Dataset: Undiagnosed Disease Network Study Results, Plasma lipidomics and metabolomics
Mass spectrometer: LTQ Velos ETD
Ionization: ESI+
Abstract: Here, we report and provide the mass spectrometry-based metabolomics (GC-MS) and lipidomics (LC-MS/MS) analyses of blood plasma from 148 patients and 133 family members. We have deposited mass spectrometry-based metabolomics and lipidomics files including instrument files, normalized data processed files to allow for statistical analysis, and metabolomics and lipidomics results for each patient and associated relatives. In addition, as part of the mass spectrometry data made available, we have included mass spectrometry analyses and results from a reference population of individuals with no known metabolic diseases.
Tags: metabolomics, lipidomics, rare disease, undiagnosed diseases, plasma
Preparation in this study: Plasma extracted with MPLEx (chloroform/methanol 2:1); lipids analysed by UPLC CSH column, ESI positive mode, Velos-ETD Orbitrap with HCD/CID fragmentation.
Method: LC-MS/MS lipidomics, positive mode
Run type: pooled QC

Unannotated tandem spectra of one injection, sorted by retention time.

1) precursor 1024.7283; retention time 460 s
529.3433[100] 496.3123[77] 632.4674[32] 599.3976[27] 511.3836[13] 478.2991[12] 510.3326[6] 543.3855[6] 965.7789[2]

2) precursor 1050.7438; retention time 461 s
184.0729[100] 104.1066[58] 529.3984[48] 522.3552[46] 523.3578[11] 530.4014[10] 511.3881[9] 504.3447[9] 185.0765[4] 258.1097[3] 124.9995[3] 505.3481[2] 105.1099[2]

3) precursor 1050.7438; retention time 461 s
529.3270[100] 522.3453[96] 625.4066[33] 632.4744[31] 511.3551[16] 504.3316[14] 536.3392[7] 543.4000[7] 523.3033[3] 530.0753[3] 991.7053[2] 631.6516[2]

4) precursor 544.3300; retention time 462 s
485.2633[100] 104.1066[43] 544.3372[19] 146.9816[4] 339.2890[2]

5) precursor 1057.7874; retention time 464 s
529.3984[100] 184.0730[82] 104.1066[52] 511.3880[17] 346.3325[2] 258.1096[2] 528.3952[2]

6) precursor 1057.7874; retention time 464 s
529.4688[100] 632.5508[33] 511.4326[16] 543.4356[7] 528.4571[3] 530.5077[2]

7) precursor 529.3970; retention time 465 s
512.4038[100] 511.4465[54] 184.0600[34] 185.0766[5] 513.0207[3]

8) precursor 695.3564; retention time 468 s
183.9645[100] 256.0668[76] 677.7161[74] 385.2560[70] 307.3368[69] 676.4569[64] 663.4556[61] 665.0831[60] 678.4330[59] 638.0624[52] 686.9409[47] 614.6802[44] 166.0820[42] 637.3550[36] 648.7611[32] 528.8484[29] 662.4828[28] 660.1807[26]

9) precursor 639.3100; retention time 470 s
583.2477[100] 527.1855[30] 582.2449[27] 526.1832[16] 639.3110[15] 394.0892[9] 395.0911[7] 393.0861[5] 338.0270[4] 337.0233[3] 471.1235[3] 339.0276[2] 525.1773[2] 470.1177[2]

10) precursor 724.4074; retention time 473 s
638.3284[100] 637.3467[15] 706.6024[12] 707.5189[11] 665.3693[8] 621.3045[6] 345.3019[5] 692.4460[4] 675.4805[4] 690.2473[4] 708.9275[4] 573.4230[3] 547.3951[2] 639.2811[2] 694.5072[2]

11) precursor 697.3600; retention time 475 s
637.2138[100] 659.3950[14] 638.3831[12] 680.4201[11] 679.4887[10] 670.2341[5] 309.1592[3] 660.3601[2] 581.2448[2] 184.1073[2] 621.3787[2] 573.4319[2]

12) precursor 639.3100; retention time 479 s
583.2474[100] 527.1854[30] 582.2449[21] 639.3109[13] 526.1831[13] 394.0887[8] 395.0909[7] 393.0847[4] 337.0242[3] 338.0262[3] 471.1190[3] 339.0262[2]

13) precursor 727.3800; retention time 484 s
669.3303[100] 613.2681[41] 670.3347[30] 727.3846[28] 369.1819[13] 614.2719[11] 557.2066[5] 184.0730[2] 104.1064[2]

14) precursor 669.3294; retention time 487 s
369.1822[100] 613.2681[99] 557.2062[55] 669.3309[45] 313.1197[29] 181.0260[17] 283.1090[12] 245.0936[7] 501.1435[4] 383.1978[3] 189.0309[3] 339.1719[3] 227.0468[3] 353.1877[2]

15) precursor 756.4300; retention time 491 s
669.3724[100] 747.2762[46] 748.1470[7] 635.4324[4] 738.4374[4] 363.9064[3] 739.6526[2]

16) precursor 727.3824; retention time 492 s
669.3306[100] 613.2673[76] 369.1809[37] 557.2039[23] 270.8228[5] 244.1828[5] 672.1638[5] 662.4714[5] 378.3759[5] 204.8015[5] 349.3313[5] 507.4813[5] 196.2049[4] 91.8757[4]

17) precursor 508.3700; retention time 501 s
104.0850[100] 508.3628[33] 490.3768[20] 184.0737[16] 449.2994[10] 489.5375[6] 431.2436[6] 240.1603[3] 450.3250[3] 124.9924[2] 198.9659[2] 491.4130[2] 448.3739[2] 241.1319[2]

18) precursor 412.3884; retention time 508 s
376.3179[100] 371.2191[13] 370.1300[8] 328.0819[4] 374.2527[3] 390.8012[3] 279.0192[3] 332.8183[3] 280.0217[3] 276.9945[3]

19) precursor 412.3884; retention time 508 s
376.3305[100] 371.2965[50] 301.1062[33] 394.2762[18] 395.3679[12] 354.3483[9] 370.1535[6] 352.2921[6] 353.2919[4] 393.4489[3] 299.9067[3] 369.1493[3] 404.2469[2] 377.2853[2] 367.3925[2] 355.4199[2] 189.0448[2] 384.3730[2]

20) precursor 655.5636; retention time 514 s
301.2108[100] 375.1830[19] 301.1404[13] 104.9919[11] 377.1970[8] 573.4147[8] 373.1620[3] 377.1259[3] 228.1956[2]

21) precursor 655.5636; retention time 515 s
352.2864[100] 228.1194[50] 298.1726[50] 301.1344[34] 375.1048[27] 428.3213[22] 410.4261[21] 335.2684[20] 377.1476[18] 597.5305[17] 573.4368[13] 579.5012[12] 210.1443[9] 336.2855[9] 212.1412[7] 581.4218[7] 599.2316[7] 334.3172[6]

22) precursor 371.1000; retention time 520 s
266.9985[100] 355.0693[87] 285.0092[65] 281.0506[12] 149.0444[7] 157.0267[6] 313.1676[5] 299.0610[5] 339.0375[4] 311.2937[3] 268.9778[3] 145.0266[2] 189.0160[2] 171.0421[2]

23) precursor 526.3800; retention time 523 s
184.0732[100] 185.0768[35] 186.0774[28] 526.3785[11] 104.1066[5] 508.3680[4]

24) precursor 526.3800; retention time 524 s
508.3885[100] 184.0687[85] 185.0431[34] 507.4686[32] 186.0616[20] 509.3943[10] 506.4196[5] 327.1860[4]

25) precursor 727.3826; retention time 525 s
669.4654[100] 327.1675[100] 668.8316[92] 667.4194[75] 709.4998[50] 691.4230[50] 624.1201[42] 708.4829[35] 563.2844[33] 644.8725[24] 328.3064[24] 710.4067[21] 697.3642[21] 641.3975[21] 645.4848[20] 692.4011[17] 671.5091[16] 546.5021[16]

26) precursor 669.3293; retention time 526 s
369.1822[100] 613.2679[94] 557.2061[56] 669.3304[42] 313.1196[30] 181.0259[18] 283.1090[12] 245.0936[8] 501.1437[4] 383.1978[3] 189.0310[3] 227.0467[3] 353.1876[3] 339.1720[3]

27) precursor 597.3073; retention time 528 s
579.4947[100] 578.5284[52] 455.1425[14] 537.2387[14] 404.3756[12] 539.3146[9] 497.4710[9] 544.4713[8] 580.4850[8] 561.4583[7] 515.3350[7] 560.4553[6] 538.5013[5] 577.4571[5] 403.4340[4] 319.2217[4] 412.3364[4] 543.6534[4]

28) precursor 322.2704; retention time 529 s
322.2710[100] 321.2097[73] 322.2135[15] 321.1643[4] 322.1707[1] 322.3860[1] 322.1463[1] 321.1153[1] 322.3549[1]

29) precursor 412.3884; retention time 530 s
327.2262[100] 328.0811[18] 308.1506[12] 193.9240[11] 152.1835[11]

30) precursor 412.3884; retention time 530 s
327.2748[100] 301.0927[83] 395.3514[42] 394.4620[31] 352.1847[23] 381.1511[15] 269.2434[12] 370.2799[12] 393.4353[11] 353.9159[9] 356.3790[9] 371.0642[9] 384.1149[7] 367.2058[7] 355.4276[7] 377.2284[7] 311.1538[7] 322.1125[6]
